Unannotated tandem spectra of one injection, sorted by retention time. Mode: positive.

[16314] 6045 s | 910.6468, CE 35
- very strong (> 50 %): 659.9225; 893.1355; 910.6531
- strong (15–50 %): 277.0652; 601.4006; 743.9903; 851.8604

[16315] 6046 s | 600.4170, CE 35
- very strong (> 50 %): 582.5213
- strong (15–50 %): 195.1927; 317.0733; 319.2133; 526.6763; 554.5886
- medium (4–15 %): 273.1730; 301.3333; 431.4884; 502.3420

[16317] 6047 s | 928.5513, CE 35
- very strong (> 50 %): 307.2481; 311.2326; 340.8758; 354.7536; 411.9693; 542.9808; 608.5357; 650.3582; 816.5608; 912.7575

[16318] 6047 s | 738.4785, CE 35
- very strong (> 50 %): 597.6180
- strong (15–50 %): 269.2543; 431.3943; 475.5171; 500.4840; 571.7615; 596.5939; 603.4827; 707.1688; 720.7742

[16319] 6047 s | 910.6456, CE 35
- very strong (> 50 %): 633.2956; 822.4792; 851.5989; 867.8730
- strong (15–50 %): 620.5898; 622.3158; 826.4221; 853.6645

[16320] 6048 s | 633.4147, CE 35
- very strong (> 50 %): 545.6664; 575.6882; 614.7062; 615.4549
- strong (15–50 %): 291.0735; 447.4828; 513.8315; 569.7007
- medium (4–15 %): 433.3364; 473.1915

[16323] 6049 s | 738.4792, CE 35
- very strong (> 50 %): 499.5023; 597.3882; 719.8602
- strong (15–50 %): 373.2798; 431.2731; 525.9282; 549.2188; 596.5998; 601.3294; 720.5364

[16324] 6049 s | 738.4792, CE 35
- very strong (> 50 %): 720.6910; 721.5656
- strong (15–50 %): 381.0936; 459.3035; 461.2554; 479.3510; 555.2064; 597.6851; 625.3859; 665.5400

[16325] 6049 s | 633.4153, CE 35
- very strong (> 50 %): 615.4134
- strong (15–50 %): 301.3042; 450.3781; 545.4853
- medium (4–15 %): 379.1650; 465.4358; 531.5347; 573.5571; 575.7722; 601.5982

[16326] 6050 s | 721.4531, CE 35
- very strong (> 50 %): 380.0829; 703.4553; 704.3719
- strong (15–50 %): 491.4584; 531.3096; 557.3543; 601.3682; 671.6325; 677.4082; 689.4131

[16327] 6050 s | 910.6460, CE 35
- very strong (> 50 %): 577.5560; 851.6245; 865.4343
- strong (15–50 %): 573.4413; 797.6326; 807.5831; 861.9529; 893.2208

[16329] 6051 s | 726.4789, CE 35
- very strong (> 50 %): 529.4741
- strong (15–50 %): 673.3720
- medium (4–15 %): 511.3147; 547.4179; 562.4716; 708.0253
- weak (≤ 4 %): 561.6077; 691.3991

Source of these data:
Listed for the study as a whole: Petroselinum crispum, blank sample
Instrument: LTQ-FT (Thermo Fisher Scientific)
Sample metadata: organism: Petroselinum crispum; treatment: greenhouse grown, 34S labeled; tissue: shoot
Dataset: LC-MS analysis of parsley
Accession: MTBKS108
